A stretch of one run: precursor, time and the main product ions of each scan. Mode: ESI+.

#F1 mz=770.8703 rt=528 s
- 158.9641 (12),
- 158.9931 (12),
- 226.9492 (100),
- 227.0061 (10),
- 228.9533 (8),
- 294.9390 (27),
- 298.9223 (6),
- 302.9722 (10),
- 341.2495 (9),
- 353.1194 (6),
- 362.9263 (45),
- 367.3137 (17),
- 371.1571 (7),
- 404.9276 (8),
- 417.8648 (12),
- 430.9105 (60),
- 433.1111 (12),
- 433.8818 (9),
- 451.2944 (10),
- 463.2916 (13),
- 465.2169 (8),
- 498.8972 (7),
- 502.2368 (10),
- 524.0239 (9),
- 544.8651 (10),
- 547.3487 (7),
- 566.8848 (8),
- 621.2924 (6),
- 639.1584 (7),
- 668.8439 (8),
- 701.3573 (8),
- 756.4706 (12),
- 768.4229 (6)

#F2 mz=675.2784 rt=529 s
- 90.9781 (22),
- 163.0636 (28),
- 173.0837 (21),
- 184.0743 (21),
- 200.9489 (100),
- 226.9469 (39),
- 265.9638 (20),
- 268.9740 (20),
- 277.2125 (23),
- 294.9297 (19),
- 296.8640 (26),
- 305.1403 (22),
- 329.1880 (24),
- 333.1865 (24),
- 336.9272 (62),
- 353.9267 (21),
- 356.1617 (22),
- 362.9394 (21),
- 386.2483 (20),
- 391.2553 (27),
- 400.9037 (26),
- 401.9205 (21),
- 404.9109 (42),
- 405.2390 (21),
- 407.1363 (97),
- 408.1393 (25),
- 409.1345 (22),
- 457.3295 (23),
- 472.8966 (22),
- 541.0425 (20),
- 572.4362 (22),
- 615.5052 (21),
- 633.3785 (30),
- 641.8463 (20),
- 647.5058 (20),
- 668.3995 (26)

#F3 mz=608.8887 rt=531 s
- 135.0067 (16),
- 158.9569 (15),
- 200.9487 (100),
- 201.9452 (14),
- 202.9533 (8),
- 224.0800 (13),
- 226.9494 (14),
- 233.0854 (10),
- 248.9458 (8),
- 268.9421 (16),
- 270.9793 (9),
- 287.3478 (7),
- 289.1555 (5),
- 297.0946 (6),
- 319.0422 (9),
- 336.9338 (28),
- 337.8354 (10),
- 341.2430 (13),
- 349.1812 (13),
- 362.9404 (10),
- 375.8303 (6),
- 404.9156 (7),
- 405.9247 (7),
- 411.1670 (10),
- 439.1335 (8),
- 446.9250 (16),
- 479.2552 (10),
- 514.3514 (13),
- 522.8583 (7),
- 524.2290 (6),
- 537.2408 (15),
- 538.8011 (18),
- 548.1545 (8),
- 576.3680 (13),
- 606.4211 (8)

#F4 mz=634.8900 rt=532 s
- 158.9626 (52),
- 176.9786 (9),
- 216.9435 (7),
- 224.9273 (10),
- 226.9520 (100),
- 227.9551 (18),
- 255.0849 (6),
- 255.1072 (8),
- 268.1534 (13),
- 277.0381 (8),
- 293.1462 (10),
- 294.9413 (11),
- 302.2076 (10),
- 331.1821 (11),
- 342.2141 (10),
- 360.8889 (11),
- 361.8537 (8),
- 362.8538 (9),
- 362.9276 (10),
- 367.0741 (11),
- 379.2843 (10),
- 425.1140 (7),
- 430.8162 (9),
- 435.3016 (9),
- 445.3158 (9),
- 502.8980 (10),
- 505.3602 (14),
- 515.3232 (11),
- 517.3401 (11),
- 557.4203 (9),
- 565.3138 (8),
- 615.4537 (7),
- 631.3995 (8),
- 632.3651 (8),
- 633.1961 (9),
- 633.2863 (8)

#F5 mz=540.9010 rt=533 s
- 123.1201 (9),
- 158.9632 (29),
- 199.1501 (15),
- 200.9505 (100),
- 201.1464 (6),
- 202.9569 (10),
- 204.0556 (13),
- 211.1439 (12),
- 220.9429 (12),
- 226.9482 (25),
- 269.0411 (12),
- 270.9803 (16),
- 271.0033 (5),
- 316.2342 (11),
- 361.2300 (4),
- 367.3037 (12),
- 369.1942 (9),
- 381.2138 (8),
- 435.2817 (11),
- 439.2728 (11),
- 466.3570 (12),
- 474.2726 (10),
- 503.2472 (11),
- 509.3824 (15),
- 516.3005 (12),
- 538.3921 (7),
- 539.3538 (7)

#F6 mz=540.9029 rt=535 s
- 109.0932 (16),
- 135.0012 (16),
- 158.9685 (18),
- 169.0888 (20),
- 174.9486 (12),
- 177.1270 (9),
- 200.9494 (100),
- 216.1733 (10),
- 226.7399 (7),
- 226.9515 (11),
- 242.9321 (9),
- 248.8961 (11),
- 268.9395 (11),
- 301.1224 (15),
- 335.2184 (11),
- 411.2809 (11),
- 447.9068 (16),
- 465.8192 (6),
- 481.4197 (7),
- 485.3578 (11),
- 496.2880 (5),
- 497.2772 (7),
- 499.3030 (8),
- 539.3707 (18)

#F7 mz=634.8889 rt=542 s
- 120.9895 (6),
- 158.9604 (11),
- 226.9495 (100),
- 294.9280 (11),
- 295.9440 (5),
- 296.8692 (6),
- 317.2151 (7),
- 361.2411 (6),
- 361.3130 (4),
- 362.8467 (5),
- 362.9248 (17),
- 364.2584 (4),
- 430.9077 (6),
- 437.2559 (6),
- 464.2917 (6),
- 465.2098 (5),
- 498.9211 (6),
- 505.3525 (5),
- 505.3827 (5),
- 513.3695 (6),
- 565.3323 (6),
- 598.9136 (5),
- 606.2635 (4),
- 632.4495 (5),
- 633.1367 (10),
- 633.2686 (7),
- 633.3322 (5)

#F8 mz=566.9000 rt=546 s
- 122.8776 (7),
- 144.9303 (6),
- 158.9610 (22),
- 159.9692 (7),
- 183.1132 (5),
- 187.1043 (5),
- 192.1441 (6),
- 226.1387 (5),
- 226.9502 (100),
- 227.2594 (5),
- 227.9590 (5),
- 239.9581 (5),
- 262.9234 (5),
- 280.9353 (5),
- 291.8948 (5),
- 294.8708 (5),
- 294.9220 (7),
- 330.2461 (8),
- 336.9417 (6),
- 362.9205 (5),
- 374.1714 (4),
- 427.0918 (5),
- 437.1739 (4),
- 445.2630 (5),
- 499.3804 (5),
- 501.2278 (4),
- 501.8607 (4),
- 548.1765 (6),
- 564.4363 (8),
- 565.3461 (12)

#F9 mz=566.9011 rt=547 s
- 90.9741 (7),
- 99.0110 (7),
- 107.0864 (8),
- 132.9845 (9),
- 158.9678 (27),
- 219.0477 (7),
- 226.9487 (100),
- 227.0789 (5),
- 227.9542 (5),
- 231.9270 (5),
- 257.2035 (10),
- 260.1644 (7),
- 263.0518 (5),
- 277.1734 (9),
- 279.1893 (6),
- 291.1974 (5),
- 294.9384 (7),
- 310.9230 (9),
- 336.9299 (8),
- 354.9706 (5),
- 397.1810 (7),
- 408.8995 (4),
- 434.8913 (8),
- 435.1777 (5),
- 445.2997 (6),
- 468.3316 (8),
- 501.3736 (8),
- 504.2789 (7),
- 535.2747 (5),
- 536.2790 (7),
- 537.2934 (8),
- 564.4160 (6),
- 565.2343 (6),
- 565.3715 (15)

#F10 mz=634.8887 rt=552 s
- 90.9784 (4),
- 142.9359 (5),
- 158.9632 (15),
- 159.9683 (6),
- 192.9274 (5),
- 200.9510 (6),
- 226.9494 (100),
- 227.9548 (5),
- 228.9606 (5),
- 235.1235 (6),
- 244.8898 (4),
- 263.1216 (12),
- 264.1432 (5),
- 292.9142 (7),
- 294.9419 (8),
- 296.1898 (6),
- 320.8615 (5),
- 325.0388 (5),
- 362.8469 (4),
- 362.9237 (8),
- 372.9231 (6),
- 379.9119 (5),
- 411.1672 (4),
- 430.9066 (6),
- 451.1678 (4),
- 486.3396 (5),
- 500.2498 (6),
- 517.3395 (5),
- 522.3490 (5),
- 539.3051 (6),
- 561.1567 (6),
- 570.3210 (6),
- 598.9023 (6)

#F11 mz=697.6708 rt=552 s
- 158.9595 (19),
- 200.9492 (14),
- 218.9263 (15),
- 226.9501 (21),
- 274.9416 (17),
- 326.1808 (12),
- 331.2469 (12),
- 352.9027 (11),
- 353.9354 (12),
- 354.8908 (11),
- 357.2605 (11),
- 359.2985 (12),
- 360.3211 (100),
- 361.3245 (81),
- 383.1735 (12),
- 387.2084 (13),
- 390.8788 (12),
- 391.2960 (12),
- 394.2937 (16),
- 413.2563 (15),
- 420.8075 (14),
- 425.8852 (15),
- 425.9756 (15),
- 430.9196 (17),
- 483.2021 (10),
- 489.9012 (20),
- 521.3306 (11),
- 557.7485 (12),
- 584.3271 (13),
- 604.2718 (15),
- 615.8232 (14),
- 631.0137 (12),
- 632.3943 (14),
- 633.3956 (10),
- 659.5096 (13),
- 695.4719 (12)

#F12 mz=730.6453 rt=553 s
- 158.9615 (15),
- 184.0642 (8),
- 187.1633 (12),
- 226.9454 (31),
- 260.1317 (9),
- 337.1098 (6),
- 352.8843 (9),
- 359.2120 (11),
- 360.3237 (6),
- 365.1432 (8),
- 366.8985 (7),
- 374.9901 (7),
- 390.9656 (6),
- 393.2316 (10),
- 393.2975 (100),
- 393.8791 (7),
- 394.2987 (48),
- 395.3049 (20),
- 396.9105 (7),
- 411.2321 (6),
- 413.2646 (8),
- 431.1672 (7),
- 434.8990 (6),
- 452.3822 (9),
- 456.8420 (7),
- 488.8669 (7),
- 524.8176 (7),
- 528.9107 (6),
- 559.9131 (8),
- 598.8638 (6),
- 624.8700 (7),
- 624.9197 (10),
- 646.4402 (6),
- 664.4257 (8),
- 727.4584 (6),
- 728.4691 (7)

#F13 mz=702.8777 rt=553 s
- 142.9336 (9),
- 158.9653 (16),
- 226.9494 (100),
- 228.9627 (9),
- 243.9317 (9),
- 263.9785 (8),
- 265.9611 (7),
- 282.9356 (8),
- 289.9145 (7),
- 294.9307 (27),
- 311.2558 (7),
- 332.1207 (6),
- 333.1951 (7),
- 335.2326 (6),
- 336.9255 (6),
- 337.9382 (7),
- 362.8616 (8),
- 362.9270 (28),
- 363.9310 (9),
- 366.3041 (9),
- 393.2867 (12),
- 394.2900 (8),
- 408.8906 (12),
- 430.9141 (14),
- 445.3340 (9),
- 469.9471 (10),
- 497.3033 (9),
- 517.3036 (6),
- 547.1911 (7),
- 566.8430 (7),
- 566.8761 (9),
- 572.8813 (8),
- 605.2560 (9),
- 609.4593 (12),
- 616.2535 (8),
- 637.3052 (10)

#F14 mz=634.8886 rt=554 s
- 158.9608 (21),
- 158.9814 (8),
- 164.9152 (11),
- 175.9456 (6),
- 191.1412 (7),
- 208.1388 (5),
- 226.9507 (100),
- 226.9881 (5),
- 227.9556 (5),
- 238.0903 (5),
- 242.9329 (5),
- 255.2035 (5),
- 263.1149 (6),
- 264.2028 (4),
- 276.1576 (8),
- 288.9237 (7),
- 294.9449 (9),
- 297.2403 (6),
- 326.9126 (4),
- 362.9231 (9),
- 393.3104 (5),
- 415.3040 (7),
- 421.2344 (6),
- 441.3407 (4),
- 496.3029 (9),
- 507.2519 (5),
- 513.3211 (5),
- 528.3639 (6),
- 567.3668 (4),
- 569.3215 (9),
- 632.4786 (4),
- 633.3838 (5)

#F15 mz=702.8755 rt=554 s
- 90.9808 (11),
- 119.0863 (13),
- 153.0849 (8),
- 158.8535 (8),
- 158.9611 (42),
- 159.1571 (8),
- 175.9561 (12),
- 184.0704 (12),
- 200.9520 (8),
- 226.9521 (100),
- 227.9515 (17),
- 228.9757 (8),
- 287.9570 (9),
- 294.8604 (10),
- 294.9354 (17),
- 296.8665 (7),
- 362.9247 (45),
- 378.9214 (11),
- 393.3018 (8),
- 413.2705 (7),
- 430.9062 (29),
- 434.8549 (9),
- 436.8451 (7),
- 437.9023 (11),
- 439.2277 (8),
- 541.4498 (9),
- 565.8224 (9),
- 568.8278 (12),
- 608.8725 (8),
- 634.4962 (7),
- 637.2692 (10),
- 639.2777 (9),
- 643.3752 (7),
- 655.4763 (7),
- 662.1375 (11),
- 700.4963 (7)

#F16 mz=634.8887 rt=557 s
- 107.0842 (10),
- 142.9361 (23),
- 158.9626 (27),
- 171.1186 (12),
- 190.9232 (8),
- 222.2372 (8),
- 226.9493 (100),
- 227.9626 (9),
- 228.9478 (8),
- 230.9252 (8),
- 231.9297 (8),
- 237.1109 (12),
- 243.9382 (5),
- 294.9379 (10),
- 299.9872 (9),
- 323.0725 (9),
- 326.1490 (5),
- 336.9240 (7),
- 354.2355 (10),
- 356.3626 (10),
- 361.3088 (8),
- 362.9248 (19),
- 363.9466 (7),
- 379.1759 (6),
- 393.3069 (8),
- 453.2508 (12),
- 500.3085 (5),
- 517.3086 (5),
- 530.8812 (8),
- 540.6285 (4),
- 596.2906 (7),
- 631.4697 (7)

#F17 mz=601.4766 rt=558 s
- 128.9487 (34),
- 136.0821 (27),
- 158.9635 (52),
- 160.9644 (38),
- 200.9493 (81),
- 216.9846 (42),
- 226.9523 (100),
- 235.1322 (35),
- 243.9537 (45),
- 257.0755 (36),
- 263.1128 (33),
- 275.1599 (44),
- 336.9295 (31),
- 360.0653 (53),
- 362.9303 (46),
- 378.9201 (32),
- 393.2991 (30),
- 398.2323 (37),
- 405.1888 (43),
- 414.2285 (35),
- 420.8205 (32),
- 421.5066 (59),
- 444.2204 (32),
- 448.3323 (26),
- 453.1788 (33),
- 460.2604 (17),
- 463.2240 (37),
- 493.3483 (30),
- 502.8937 (25),
- 505.3290 (37),
- 521.3088 (22),
- 522.3226 (22),
- 533.3464 (29),
- 537.4818 (24),
- 561.4075 (50)

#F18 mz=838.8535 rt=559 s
- 158.9579 (11),
- 200.9509 (10),
- 216.9137 (9),
- 226.9484 (63),
- 227.9546 (9),
- 284.9104 (12),
- 294.9362 (25),
- 309.1487 (8),
- 352.8950 (11),
- 362.9240 (57),
- 363.9257 (11),
- 379.1014 (10),
- 393.2903 (11),
- 430.9126 (100),
- 431.9278 (11),
- 432.9164 (9),
- 435.2384 (11),
- 498.9016 (11),
- 499.9201 (11),
- 557.8986 (10),
- 566.8983 (11),
- 574.8210 (8),
- 582.3559 (10),
- 601.0908 (12),
- 602.8242 (13),
- 626.9006 (10),
- 651.8396 (10),
- 659.7545 (9),
- 696.3381 (9),
- 702.8602 (9),
- 703.3721 (8),
- 704.7979 (9),
- 781.4421 (9),
- 796.7432 (11),
- 820.5858 (11),
- 836.5687 (8)

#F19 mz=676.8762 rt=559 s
- 116.0496 (14),
- 142.9406 (13),
- 158.9618 (14),
- 175.9472 (13),
- 197.9743 (10),
- 199.1494 (10),
- 200.9509 (100),
- 226.9509 (33),
- 242.9253 (15),
- 249.1374 (11),
- 265.9665 (16),
- 268.9617 (13),
- 279.2316 (10),
- 288.9626 (10),
- 303.8978 (13),
- 306.8888 (10),
- 310.9149 (12),
- 319.1417 (14),
- 323.1970 (10),
- 336.9236 (50),
- 337.9450 (14),
- 339.0838 (15),
- 339.1901 (10),
- 342.1693 (11),
- 362.9192 (19),
- 404.9062 (11),
- 404.9877 (14),
- 411.3930 (13),
- 433.4052 (10),
- 446.9123 (11),
- 447.8847 (10),
- 454.1357 (10),
- 515.9097 (14),
- 610.2744 (12),
- 639.4451 (10),
- 659.4478 (13)

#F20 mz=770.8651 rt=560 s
- 90.9841 (9),
- 158.9629 (8),
- 226.9500 (100),
- 227.9594 (13),
- 228.9503 (11),
- 241.0986 (8),
- 294.9449 (17),
- 336.9267 (9),
- 343.1234 (12),
- 362.9250 (40),
- 364.9335 (7),
- 401.3073 (10),
- 413.2700 (8),
- 420.8807 (8),
- 425.8972 (7),
- 430.9136 (32),
- 463.2443 (8),
- 498.9023 (16),
- 507.1772 (10),
- 527.3091 (7),
- 527.9126 (11),
- 564.3336 (10),
- 570.8578 (8),
- 610.8792 (8),
- 637.2527 (9),
- 637.2869 (7),
- 649.4535 (7),
- 650.8795 (11),
- 663.1582 (9),
- 693.8351 (7),
- 702.4275 (7),
- 702.9075 (7),
- 705.2364 (9),
- 706.2674 (7),
- 708.8614 (7),
- 767.4800 (8)

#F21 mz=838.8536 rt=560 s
- 158.9629 (13),
- 184.0747 (9),
- 202.9504 (8),
- 226.9509 (86),
- 230.0417 (10),
- 265.9607 (10),
- 278.8990 (10),
- 294.9330 (10),
- 295.9533 (9),
- 306.8888 (9),
- 336.9250 (9),
- 341.1722 (9),
- 352.9062 (9),
- 362.9235 (76),
- 363.2361 (9),
- 391.1972 (8),
- 428.8801 (10),
- 430.9125 (100),
- 431.9153 (17),
- 434.7444 (8),
- 472.9323 (16),
- 498.8516 (13),
- 498.9020 (8),
- 499.9200 (9),
- 500.9060 (19),
- 505.9006 (12),
- 524.8898 (9),
- 566.8822 (14),
- 600.8467 (12),
- 633.2499 (10),
- 634.8786 (10),
- 637.2563 (8),
- 654.9987 (8),
- 699.4294 (9),
- 734.5396 (8),
- 835.5672 (17)

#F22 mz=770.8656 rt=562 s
- 158.9561 (10),
- 200.9433 (13),
- 205.1632 (10),
- 226.9516 (64),
- 242.9326 (9),
- 269.9397 (10),
- 294.9388 (10),
- 295.9409 (13),
- 320.2177 (9),
- 341.9831 (9),
- 362.9294 (100),
- 363.0064 (11),
- 364.9314 (10),
- 401.2254 (13),
- 402.3624 (10),
- 413.2497 (15),
- 420.9030 (9),
- 430.9138 (69),
- 431.9204 (28),
- 485.1133 (8),
- 489.8898 (9),
- 498.9032 (36),
- 566.7973 (10),
- 566.8932 (16),
- 567.8930 (10),
- 568.9149 (11),
- 617.8522 (9),
- 631.4011 (8),
- 634.8606 (8),
- 634.8882 (10),
- 637.2887 (13),
- 650.8825 (9),
- 700.8755 (10),
- 702.8739 (9),
- 717.8265 (17),
- 757.4924 (8)

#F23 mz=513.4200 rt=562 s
- 90.9750 (12),
- 107.9697 (23),
- 158.9637 (8),
- 174.9436 (7),
- 175.9533 (7),
- 182.8894 (7),
- 200.9490 (12),
- 216.9147 (8),
- 226.9540 (12),
- 242.9295 (4),
- 268.2942 (13),
- 285.0427 (3),
- 340.3215 (5),
- 373.1590 (13),
- 396.2023 (7),
- 444.2843 (5),
- 453.3577 (8),
- 471.3431 (5),
- 471.3777 (8),
- 475.3093 (6),
- 506.9286 (7),
- 509.0189 (4),
- 511.3699 (7),
- 513.4136 (100)

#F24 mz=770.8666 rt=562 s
- 158.9596 (12),
- 160.9646 (9),
- 226.9498 (100),
- 294.9406 (12),
- 295.9371 (8),
- 313.8706 (13),
- 348.9922 (8),
- 362.9220 (93),
- 363.3700 (7),
- 363.9165 (8),
- 363.9487 (12),
- 379.2421 (7),
- 391.9507 (7),
- 404.9969 (13),
- 410.8737 (7),
- 413.2627 (10),
- 430.9171 (56),
- 431.9121 (8),
- 432.9095 (9),
- 438.3427 (7),
- 446.9053 (9),
- 450.8604 (7),
- 475.0180 (8),
- 486.3364 (10),
- 495.8717 (10),
- 498.9017 (9),
- 501.2843 (10),
- 501.8816 (10),
- 560.8281 (9),
- 566.8818 (10),
- 635.3004 (9),
- 637.2979 (16),
- 702.8782 (7),
- 758.8833 (11),
- 767.5098 (8),
- 768.4315 (8)

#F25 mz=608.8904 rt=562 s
- 129.9859 (13),
- 135.0095 (14),
- 158.9673 (13),
- 200.9492 (37),
- 226.9473 (57),
- 227.1448 (14),
- 228.9300 (10),
- 235.1294 (14),
- 236.1314 (15),
- 237.0988 (14),
- 259.9236 (13),
- 268.9397 (8),
- 268.9716 (24),
- 270.9736 (22),
- 297.1950 (12),
- 336.9241 (100),
- 337.9295 (15),
- 362.9361 (24),
- 378.9088 (11),
- 385.2264 (8),
- 393.2994 (9),
- 403.3033 (18),
- 404.9181 (30),
- 430.9138 (10),
- 453.2088 (13),
- 472.8925 (21),
- 472.9055 (11),
- 514.8947 (12),
- 515.8797 (12),
- 515.9113 (10),
- 531.3541 (16),
- 540.8928 (9),
- 582.8766 (9),
- 605.3942 (11),
- 606.4010 (24),
- 606.4523 (9)

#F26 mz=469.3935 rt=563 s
- 128.9556 (34),
- 129.9883 (100),
- 158.9577 (33),
- 174.9487 (41),
- 200.9515 (24),
- 200.9741 (30),
- 226.9469 (64),
- 251.1243 (49),
- 289.1767 (35),
- 335.8238 (42),
- 341.2138 (43),
- 343.8474 (44),
- 360.3414 (29),
- 378.8353 (14),
- 403.2446 (24),
- 413.2654 (29),
- 421.1394 (36),
- 428.2882 (42),
- 441.2643 (29),
- 450.4379 (35),
- 451.3888 (36),
- 452.3873 (28),
- 467.7975 (50)

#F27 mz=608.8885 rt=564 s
- 130.9904 (7),
- 158.9615 (13),
- 188.8797 (9),
- 197.9800 (9),
- 200.9506 (100),
- 204.2256 (6),
- 205.0113 (8),
- 226.9529 (18),
- 228.9745 (15),
- 242.9255 (8),
- 249.1595 (8),
- 265.9576 (6),
- 268.9417 (5),
- 270.9762 (7),
- 271.1531 (9),
- 301.2047 (8),
- 336.9244 (13),
- 337.3016 (5),
- 338.9411 (5),
- 362.9330 (7),
- 378.0832 (6),
- 393.2944 (4),
- 394.2897 (6),
- 401.2478 (9),
- 402.8000 (5),
- 404.9158 (7),
- 446.9041 (7),
- 447.8976 (7),
- 470.2833 (7),
- 496.4467 (5),
- 533.2307 (7),
- 606.4263 (6),
- 607.3235 (5)

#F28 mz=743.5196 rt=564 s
- 161.1359 (13),
- 200.9506 (54),
- 200.9764 (13),
- 202.9505 (19),
- 226.9469 (23),
- 230.0298 (17),
- 232.0960 (14),
- 242.9320 (14),
- 265.9596 (21),
- 265.9817 (13),
- 268.9292 (15),
- 294.9346 (33),
- 336.9282 (100),
- 336.9837 (18),
- 337.9489 (13),
- 362.9216 (12),
- 393.2984 (15),
- 404.9116 (36),
- 405.9196 (11),
- 430.9148 (16),
- 442.2588 (11),
- 445.3110 (12),
- 449.3524 (12),
- 472.9039 (12),
- 473.0366 (11),
- 491.3029 (12),
- 497.0899 (12),
- 498.9108 (20),
- 511.9216 (12),
- 515.8874 (12),
- 527.0628 (14),
- 530.8665 (14),
- 582.8751 (18),
- 650.8546 (13),
- 739.3810 (18),
- 743.5088 (49)

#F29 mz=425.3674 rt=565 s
- 123.0381 (81),
- 143.0836 (78),
- 217.1867 (100),
- 256.2973 (59),
- 260.8899 (84),
- 289.1357 (57),
- 333.1988 (95),
- 357.1492 (81),
- 423.3307 (41)

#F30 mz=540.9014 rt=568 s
- 129.9870 (10),
- 134.9980 (9),
- 158.9611 (8),
- 159.9638 (10),
- 174.9277 (9),
- 197.9751 (6),
- 200.9504 (100),
- 203.0732 (8),
- 221.9677 (7),
- 226.9514 (17),
- 228.9632 (9),
- 243.9479 (9),
- 265.9715 (8),
- 268.9398 (7),
- 294.9384 (8),
- 316.9778 (5),
- 335.1751 (6),
- 336.9337 (11),
- 347.1474 (8),
- 353.1394 (5),
- 378.9091 (8),
- 397.8477 (7),
- 406.2799 (9),
- 411.3421 (8),
- 415.7982 (7),
- 418.3384 (6),
- 446.9013 (5),
- 478.2989 (7),
- 478.9868 (4),
- 498.2858 (6),
- 539.0341 (7),
- 539.3253 (5),
- 539.3668 (7)

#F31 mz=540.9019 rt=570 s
- 129.9888 (13),
- 135.0055 (10),
- 158.9065 (12),
- 158.9617 (24),
- 192.1114 (12),
- 200.9532 (100),
- 201.9537 (12),
- 226.9505 (8),
- 229.0816 (10),
- 235.0908 (12),
- 262.1435 (10),
- 264.9285 (13),
- 268.2625 (15),
- 269.0715 (10),
- 270.9847 (10),
- 278.7086 (5),
- 294.9499 (13),
- 295.1475 (6),
- 305.0948 (11),
- 310.9279 (11),
- 320.8638 (13),
- 335.2093 (13),
- 336.9364 (12),
- 370.8111 (10),
- 378.8990 (10),
- 379.9263 (10),
- 384.2952 (10),
- 446.9116 (10),
- 497.2977 (12),
- 497.3643 (11),
- 522.5712 (8),
- 538.7822 (18)

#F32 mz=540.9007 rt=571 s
- 130.0111 (8),
- 200.9510 (100),
- 203.2208 (7),
- 226.9537 (15),
- 227.9587 (6),
- 239.9577 (6),
- 243.9355 (6),
- 257.1591 (8),
- 265.9653 (6),
- 266.9659 (8),
- 268.9434 (7),
- 290.0171 (9),
- 294.9344 (7),
- 309.1992 (5),
- 310.9234 (7),
- 332.2088 (7),
- 336.9254 (40),
- 337.2153 (4),
- 337.9137 (6),
- 337.9397 (7),
- 358.9492 (7),
- 367.2430 (5),
- 378.9327 (5),
- 379.8941 (7),
- 392.0183 (6),
- 404.9277 (8),
- 413.2458 (7),
- 457.3414 (8),
- 475.3528 (6),
- 486.0212 (7),
- 497.3094 (4),
- 511.2576 (8),
- 522.5558 (6),
- 525.5126 (7),
- 538.3417 (7),
- 538.5814 (7)

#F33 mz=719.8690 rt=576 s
- 158.9639 (63),
- 174.9577 (26),
- 200.9482 (16),
- 226.9511 (100),
- 239.9674 (20),
- 242.9258 (19),
- 286.3081 (14),
- 297.1308 (13),
- 310.8327 (15),
- 310.9297 (49),
- 311.9354 (18),
- 327.9248 (15),
- 331.2633 (19),
- 336.9229 (39),
- 362.9247 (14),
- 367.2932 (14),
- 378.9079 (46),
- 394.8771 (17),
- 423.7669 (20),
- 428.8953 (15),
- 430.9212 (13),
- 446.9156 (18),
- 448.9074 (19),
- 477.2343 (16),
- 488.9046 (16),
- 540.8807 (20),
- 559.8783 (16),
- 649.3665 (27),
- 650.4167 (16),
- 651.3029 (18),
- 653.3029 (21),
- 655.0336 (14),
- 662.4811 (14),
- 666.8218 (16),
- 716.7939 (14),
- 717.4987 (14)

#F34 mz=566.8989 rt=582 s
- 90.9786 (5),
- 158.9630 (51),
- 159.9642 (5),
- 200.9513 (4),
- 226.9500 (100),
- 227.9552 (9),
- 228.9584 (7),
- 238.9131 (4),
- 294.9468 (11),
- 362.9228 (8),
- 397.1844 (4),
- 433.1451 (5),
- 437.1867 (4),
- 554.9234 (4),
- 556.2322 (4),
- 564.3915 (6)

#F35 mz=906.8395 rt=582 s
- 152.0593 (17),
- 158.9646 (24),
- 226.9500 (34),
- 228.9538 (12),
- 249.0845 (11),
- 294.9412 (28),
- 355.8930 (10),
- 359.1896 (12),
- 362.9220 (67),
- 363.9275 (22),
- 389.7155 (10),
- 394.3021 (9),
- 430.9117 (100),
- 432.9041 (14),
- 456.2555 (10),
- 466.2268 (14),
- 487.4161 (9),
- 489.8930 (11),
- 498.9023 (52),
- 499.9178 (10),
- 537.3986 (11),
- 562.2706 (12),
- 565.8439 (10),
- 566.8947 (21),
- 567.8835 (12),
- 570.8447 (10),
- 573.3152 (12),
- 634.8769 (78),
- 650.8929 (12),
- 661.4233 (12),
- 702.8740 (10),
- 771.2626 (12),
- 845.7941 (10),
- 847.4792 (13),
- 904.6393 (9),
- 906.8375 (12)

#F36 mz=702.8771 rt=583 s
- 90.9784 (9),
- 106.9522 (6),
- 158.9610 (14),
- 226.9497 (100),
- 227.1412 (5),
- 227.9525 (5),
- 228.9572 (5),
- 267.9673 (5),
- 276.9285 (5),
- 294.9388 (22),
- 295.9364 (4),
- 305.8718 (4),
- 355.1120 (5),
- 362.9265 (45),
- 363.9308 (8),
- 365.9182 (5),
- 371.9360 (5),
- 404.1833 (4),
- 421.8165 (4),
- 421.8819 (4),
- 430.9052 (19),
- 498.8985 (4),
- 517.3259 (6),
- 544.5031 (5),
- 566.8857 (4),
- 587.8345 (6),
- 638.2684 (6),
- 663.5533 (7),
- 668.4017 (5),
- 700.4562 (4)

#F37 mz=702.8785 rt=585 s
- 158.9601 (11),
- 226.9498 (100),
- 294.9365 (6),
- 294.9717 (4),
- 362.9239 (37),
- 363.9244 (4),
- 430.9111 (12),
- 498.9019 (12),
- 517.7198 (4),
- 637.2859 (5)

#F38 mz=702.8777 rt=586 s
- 158.9627 (14),
- 226.9508 (100),
- 226.9884 (4),
- 227.9482 (5),
- 294.9346 (5),
- 362.9278 (19),
- 363.9283 (6),
- 430.9164 (8),
- 637.2507 (4)

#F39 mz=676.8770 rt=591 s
- 158.9625 (30),
- 200.9479 (32),
- 200.9792 (16),
- 226.9521 (46),
- 265.9649 (19),
- 268.9426 (18),
- 294.9375 (26),
- 333.9363 (12),
- 336.9243 (100),
- 338.9228 (15),
- 362.9265 (37),
- 363.9308 (18),
- 379.9158 (16),
- 401.2278 (19),
- 402.7281 (14),
- 404.9148 (62),
- 405.9377 (11),
- 406.9292 (12),
- 430.9099 (25),
- 430.9478 (12),
- 447.8969 (11),
- 470.8316 (11),
- 471.9377 (11),
- 472.8967 (38),
- 473.9016 (12),
- 474.8260 (11),
- 515.9055 (13),
- 540.8806 (22),
- 540.9081 (15),
- 541.8917 (19),
- 582.8510 (13),
- 584.8707 (16),
- 608.8644 (11),
- 640.4323 (13),
- 653.1668 (13),
- 666.2989 (12)

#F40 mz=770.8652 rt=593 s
- 129.9860 (6),
- 146.1040 (5),
- 158.9633 (13),
- 160.9722 (7),
- 226.9520 (100),
- 227.9544 (13),
- 228.9572 (5),
- 294.9391 (16),
- 295.9305 (5),
- 336.9221 (5),
- 353.1918 (5),
- 362.9286 (58),
- 364.9160 (5),
- 364.9426 (8),
- 378.9284 (5),
- 401.2331 (5),
- 401.9430 (6),
- 413.2686 (6),
- 430.9141 (29),
- 431.8297 (5),
- 434.2815 (6),
- 447.8982 (5),
- 476.8766 (5),
- 498.9010 (5),
- 519.3937 (6),
- 535.3070 (5),
- 566.8907 (9),
- 567.8920 (6),
- 592.8509 (5),
- 601.3712 (5),
- 612.8556 (5),
- 635.8793 (5),
- 638.2755 (8),
- 640.8373 (5),
- 699.8217 (5),
- 767.5157 (6)

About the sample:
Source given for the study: Scleractinia
Mass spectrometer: maXis
Preparation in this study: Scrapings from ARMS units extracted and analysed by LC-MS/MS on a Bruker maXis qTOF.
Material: ARMS unit scrapings
Method: maXis qTOF LC-MS
Setting: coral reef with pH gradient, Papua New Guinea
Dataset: Papua New Guinea pH gradient ARMS
MassIVE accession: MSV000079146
